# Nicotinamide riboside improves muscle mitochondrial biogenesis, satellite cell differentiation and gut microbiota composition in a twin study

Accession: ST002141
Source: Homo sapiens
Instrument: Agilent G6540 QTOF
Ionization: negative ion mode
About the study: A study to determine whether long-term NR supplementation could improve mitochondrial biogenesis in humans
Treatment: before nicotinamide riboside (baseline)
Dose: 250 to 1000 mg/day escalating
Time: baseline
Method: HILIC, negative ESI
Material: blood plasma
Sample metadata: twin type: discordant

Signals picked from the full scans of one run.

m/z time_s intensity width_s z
278.988 5 1.0e3 16 -
322.992 7 1.1e3 5 -
402.994 7 9.7e2 5 -
669.009 7 9.0e2 6 -
759.002 7 8.7e2 20 -
356.992 7 1.3e3 6 -
546.997 7 1.1e3 9 -
810.995 7 9.1e2 6 -
414.993 8 9.8e2 17 -
789.009 8 8.4e2 10 -
406.998 9 1.2e3 7 -
716.995 9 1.1e3 4 -
862.997 9 8.3e2 4 -
767.000 9 1.1e3 9 -
679.001 9 1.1e3 10 -
518.998 9 1.1e3 6 -
266.989 9 9.7e2 4 -
372.988 9 9.0e2 7 -
777.000 9 8.7e2 10 -
697.009 10 1.1e3 7 -
700.999 10 1.0e3 19 -
695.004 10 9.8e2 4 -
286.993 10 9.1e2 7 -
755.004 10 8.0e2 13 -
342.991 11 1.2e3 19 -
883.012 11 8.3e2 10 -
394.990 12 1.3e3 9 -
384.996 12 1.0e3 2 -
304.998 12 9.9e2 7 -
793.005 12 9.6e2 15 -
304.993 12 1.2e3 5 -
366.993 12 1.1e3 4 -
274.989 12 8.8e2 4 -
757.008 13 1.2e3 9 -
580.992 13 1.1e3 7 -
310.994 13 1.0e3 7 -
701.008 13 9.6e2 7 -
240.990 13 8.2e2 8 -
420.998 13 1.1e3 10 -
569.002 13 9.8e2 6 -
366.996 14 1.0e3 11 -
246.983 14 9.6e2 4 -
863.011 14 8.6e2 13 -
392.994 15 1.1e3 11 -
398.998 15 1.1e3 15 -
815.003 15 9.2e2 13 -
274.995 15 9.1e2 7 -
829.002 15 8.6e2 17 -
470.999 15 1.2e3 11 -
669.000 15 1.1e3 11 -
446.996 15 9.7e2 12 -
809.007 15 9.7e2 13 -
723.007 15 8.1e2 12 -
329.000 15 8.1e2 7 -
624.997 15 8.1e2 9 -
254.989 15 8.0e2 12 -
679.007 16 1.0e3 3 -
731.000 16 9.9e2 14 -
739.009 16 8.3e2 7 -
734.999 16 9.3e2 13 -
416.995 17 1.2e3 10 -
368.990 17 1.1e3 8 -
316.991 17 1.1e3 10 -
561.002 17 1.1e3 6 -
376.994 18 1.1e3 4 -
647.007 18 9.2e2 6 -
494.996 18 8.9e2 9 -
657.007 18 8.1e2 6 -
530.995 18 1.0e3 9 -
442.990 18 9.6e2 7 -
953.009 18 7.9e2 15 -
402.996 19 1.0e3 8 -
348.993 19 8.9e2 18 -
684.992 19 8.7e2 6 -
640.996 19 8.2e2 5 -
915.005 19 8.1e2 12 -
580.998 20 1.2e3 4 -
578.994 20 1.2e3 6 -
763.002 20 1.1e3 17 -
568.992 20 1.1e3 8 -
394.996 20 9.7e2 6 -
398.990 20 8.9e2 5 -
360.995 20 8.7e2 4 -
460.993 20 1.1e3 12 -
280.985 20 1.0e3 10 -
753.010 21 9.1e2 7 -
728.997 21 8.5e2 4 -
957.000 21 8.0e2 9 -
771.005 21 9.0e2 17 -
887.003 21 8.8e2 4 -
912.999 21 8.7e2 6 -
354.990 22 1.2e3 3 -
600.995 22 1.1e3 6 -
528.996 22 1.1e3 17 -
322.992 22 1.1e3 3 -
551.001 22 9.2e2 7 -
799.006 22 8.7e2 3 -
360.990 23 8.4e2 4 -
627.000 23 9.4e2 2 -
711.006 23 9.1e2 9 -
895.004 26 1.2e3 18 -
745.000 26 1.1e3 9 -
767.004 26 1.1e3 20 -
793.003 26 1.1e3 26 -
755.004 27 1.2e3 26 -
789.006 27 1.2e3 9 -
861.009 27 1.1e3 7 -
272.996 27 1.1e3 13 -
606.993 27 1.1e3 8 -
819.003 27 9.7e2 48 -
855.009 27 9.4e2 26 -
925.010 27 9.3e2 20 -
1025.014 27 7.9e2 6 -
240.990 27 1.3e3 11 -
330.996 27 1.3e3 4 -
230.987 27 1.2e3 12 -
841.006 27 1.2e3 10 -
661.003 27 1.2e3 50 -
885.009 27 1.2e3 22 -
292.989 27 1.2e3 26 -
777.002 27 1.2e3 24 -
667.001 27 1.1e3 45 -
607.001 27 1.1e3 37 -
823.006 27 1.1e3 19 -
805.009 27 1.1e3 18 -
657.010 27 1.0e3 8 -
257.001 27 1.0e3 7 -
835.004 27 1.0e3 20 -
781.005 27 1.0e3 10 -
247.000 27 9.9e2 17 -
825.008 27 9.2e2 12 -
909.010 27 9.1e2 12 -
899.006 27 9.1e2 35 -
1037.014 27 9.1e2 22 -
204.992 27 8.8e2 3 -
963.012 27 8.6e2 24 -
937.009 27 8.1e2 23 -
525.000 28 1.3e3 13 -
252.991 28 1.3e3 5 -
715.003 28 1.3e3 23 -
212.994 28 1.3e3 5 -
685.003 28 1.3e3 38 -
741.001 28 1.3e3 31 -
721.003 28 1.2e3 30 -
575.004 28 1.2e3 3 -
733.004 28 1.2e3 31 -
653.000 28 1.2e3 22 -
647.004 28 1.2e3 28 -
827.016 28 1.1e3 4 -
897.012 28 1.1e3 13 -
863.007 28 1.1e3 15 -
857.012 28 1.0e3 17 -
837.004 28 1.0e3 8 -
811.002 28 1.0e3 13 -
236.996 28 1.0e3 2 -
829.005 28 1.0e3 16 -
875.007 28 1.0e3 17 -
867.008 28 9.8e2 24 -
869.004 28 9.7e2 28 -
208.985 28 9.5e2 7 -
877.008 28 9.4e2 42 -
883.005 28 8.9e2 17 -
921.010 28 8.2e2 41 -
949.009 28 8.0e2 7 -
701.007 29 1.3e3 21 -
688.999 29 1.2e3 3 -
719.003 29 1.2e3 32 -
656.998 29 1.2e3 15 -
821.006 29 1.2e3 41 -
844.997 29 1.1e3 6 -
893.011 29 1.1e3 14 -
817.010 29 1.0e3 7 -
783.008 29 1.0e3 14 -
871.008 29 1.0e3 34 -
799.008 29 9.6e2 9 -
248.994 29 9.0e2 6 -
759.007 29 1.3e3 25 -
731.003 29 1.1e3 26 -
723.000 29 1.1e3 10 -
791.008 29 1.1e3 46 -
266.991 29 1.0e3 9 -
947.011 29 1.0e3 15 -
809.006 29 1.0e3 26 -
833.009 29 9.0e2 26 -
989.010 29 8.4e2 13 -
1015.013 29 8.1e2 9 -
310.993 29 8.1e2 7 -
763.002 30 1.1e3 20 -
807.007 30 1.1e3 33 -
951.009 30 8.2e2 9 -
679.000 31 1.2e3 4 -
665.006 31 1.2e3 16 -
945.006 31 9.2e2 20 -
891.010 31 9.1e2 18 -
1017.014 31 8.0e2 16 -
709.004 31 1.2e3 29 -
312.993 31 1.1e3 13 -
827.004 31 1.0e3 5 -
751.002 31 9.7e2 10 -
931.004 31 8.1e2 9 -
969.003 31 7.9e2 4 -
360.993 32 1.2e3 13 -
404.994 32 1.1e3 6 -
398.991 32 1.1e3 6 -
815.007 32 8.8e2 45 -
689.004 32 9.9e2 2 -
800.997 32 9.8e2 7 -
785.005 32 9.7e2 30 -
1005.014 32 8.4e2 22 -
915.006 32 8.1e2 23 -
939.003 32 7.9e2 12 -
765.002 33 1.2e3 15 -
519.002 33 1.1e3 6 -
679.008 34 9.6e2 4 -
290.987 34 8.2e2 4 -
334.987 34 1.1e3 4 -
610.993 35 9.6e2 6 -
298.993 35 8.5e2 3 -
723.008 35 8.3e2 21 -
905.010 35 9.2e2 41 -
286.988 35 8.8e2 5 -
479.004 35 8.8e2 4 -
993.013 35 8.6e2 6 -
454.996 36 1.2e3 4 -
839.000 38 9.4e2 10 -
803.010 38 9.4e2 6 -
849.002 38 8.8e2 9 -
971.012 38 8.7e2 10 -
915.016 38 8.2e2 6 -
524.998 38 1.3e3 22 -
518.994 38 1.2e3 6 -
811.010 38 1.1e3 11 -
757.002 38 1.0e3 21 -
625.007 38 1.0e3 11 -
614.995 38 9.8e2 3 -
835.002 38 9.3e2 3 -
250.990 38 8.4e2 5 -
551.001 39 1.2e3 13 -
753.006 39 1.2e3 9 -
558.991 39 1.2e3 9 -
649.002 39 1.2e3 40 -
693.002 39 1.2e3 22 -
609.003 39 1.1e3 21 -
799.003 39 1.0e3 29 -
698.999 39 9.9e2 42 -
592.997 39 9.7e2 3 -
729.008 39 9.3e2 11 -
879.008 39 9.2e2 28 -
694.998 40 1.2e3 6 -
617.003 40 1.1e3 14 -
631.005 40 1.1e3 5 -
278.991 40 9.4e2 10 -
624.998 40 9.2e2 7 -
657.008 40 9.1e2 8 -
803.001 40 8.1e2 4 -
222.998 40 7.9e2 11 -
348.996 40 1.2e3 17 -
629.001 40 1.2e3 6 -
212.995 40 1.1e3 3 -
643.011 40 1.1e3 6 -
288.992 40 1.0e3 7 -
827.011 40 9.8e2 17 -
567.006 41 1.1e3 5 -
398.997 41 1.1e3 10 -
297.000 41 1.0e3 6 -
881.006 41 9.2e2 32 -
913.013 41 9.2e2 13 -
725.008 41 9.0e2 13 -
238.997 41 8.8e2 15 -
769.013 41 8.1e2 9 -
494.996 42 1.2e3 6 -
242.988 42 1.1e3 28 -
689.004 42 1.1e3 12 -
691.008 42 1.0e3 12 -
302.993 42 9.9e2 13 -
659.009 42 9.9e2 4 -
641.007 42 9.8e2 6 -
749.003 42 9.7e2 37 -
897.009 42 8.3e2 17 -
894.993 42 8.3e2 12 -
787.009 42 8.0e2 5 -
807.009 42 7.9e2 11 -
352.994 42 1.2e3 20 -
789.005 42 1.0e3 20 -
602.995 42 8.6e2 4 -
719.009 42 8.6e2 4 -
889.004 42 8.0e2 13 -
462.995 43 1.2e3 18 -
322.993 43 1.1e3 27 -
291.003 43 1.1e3 6 -
320.997 43 1.2e3 20 -
346.996 44 1.2e3 12 -
436.999 44 1.2e3 9 -
870.548 44 1.1e3 11 1
592.999 44 1.1e3 10 -
623.001 44 1.0e3 10 -
608.995 44 9.3e2 7 -
304.987 44 8.6e2 6 -
180.879 44 8.5e2 5 -
779.008 44 8.5e2 16 -
591.004 44 7.9e2 3 -
412.996 45 1.2e3 32 -
775.003 45 1.0e3 18 -
797.010 45 9.6e2 11 -
903.001 45 9.3e2 14 -
529.001 45 1.2e3 15 -
695.007 45 1.1e3 6 -
676.998 45 1.0e3 2 -
757.009 45 9.0e2 13 -
969.012 45 8.3e2 6 -
843.003 45 8.1e2 17 -
520.996 46 1.2e3 38 -
690.995 46 1.2e3 27 -
656.997 46 1.0e3 4 -
792.532 46 8.7e2 11 -
893.007 46 8.0e2 17 -
526.995 46 1.3e3 13 -
629.006 46 1.2e3 8 -
674.995 46 1.1e3 6 -
743.001 47 1.1e3 9 -
817.001 47 8.9e2 20 -
386.994 48 1.2e3 6 -
823.006 48 8.8e2 21 -
480.998 48 1.2e3 16 -
448.994 48 1.1e3 9 -
821.004 48 9.7e2 6 -
316.990 48 9.6e2 8 -
428.992 48 9.4e2 13 -
703.012 48 9.0e2 3 -
250.990 49 1.1e3 6 -
681.001 49 1.1e3 17 -
302.988 49 1.0e3 6 -
272.998 50 9.4e2 7 -
443.000 50 8.2e2 4 -
875.001 50 8.1e2 4 -
541.000 50 1.1e3 8 -
439.000 50 1.0e3 4 -
460.989 50 8.9e2 4 -
393.156 50 8.8e2 2 -
763.008 51 9.1e2 36 -
353.004 51 8.8e2 5 -
805.003 51 9.0e2 15 -
676.998 51 8.5e2 9 -
675.000 52 1.3e3 27 -
294.989 52 1.2e3 7 -
280.987 52 9.3e2 2 -
807.008 53 8.7e2 46 -
330.991 53 8.2e2 8 -
702.996 53 7.9e2 6 -
404.992 53 1.1e3 5 -
622.993 53 8.8e2 4 -
809.009 53 8.7e2 10 -
714.996 53 8.6e2 11 -
384.991 54 1.1e3 9 -
298.996 54 9.3e2 21 -
729.004 54 1.1e3 13 -
837.009 54 1.1e3 34 -
783.009 54 1.0e3 12 -
212.996 54 9.0e2 12 -
496.991 54 8.6e2 7 -
744.991 55 1.1e3 6 -
304.992 55 9.4e2 10 -
895.005 55 9.0e2 6 -
594.994 55 9.0e2 7 -
935.007 55 8.5e2 27 -
739.009 55 8.3e2 12 -
388.996 56 1.2e3 27 -
449.002 56 1.2e3 7 -
617.008 56 9.7e2 6 -
398.995 56 9.5e2 4 -
579.006 56 9.5e2 6 -
620.995 56 9.3e2 17 -
536.997 56 9.2e2 4 -
1001.005 56 8.9e2 12 -
933.000 56 8.9e2 8 -
832.998 56 8.7e2 5 -
857.639 56 8.2e2 2 -
606.991 56 8.0e2 6 -
506.992 56 9.7e2 6 -
746.997 56 9.1e2 4 -
740.999 56 8.1e2 4 -
438.994 57 1.1e3 9 -
531.004 57 1.0e3 9 -
688.999 57 9.9e2 21 -
815.553 57 9.7e2 4 -
678.999 57 9.6e2 7 -
725.005 57 9.2e2 10 -
526.997 57 9.0e2 4 -
694.996 57 8.6e2 4 -
778.998 57 8.0e2 4 -
717.003 57 1.1e3 12 -
821.010 57 8.8e2 17 -
781.000 57 8.0e2 7 -
559.004 59 9.1e2 5 -
286.991 59 8.5e2 3 -
406.991 59 8.1e2 4 -
424.992 59 1.2e3 3 -
316.989 59 9.8e2 6 -
728.999 59 8.8e2 17 -
280.984 59 8.3e2 6 -
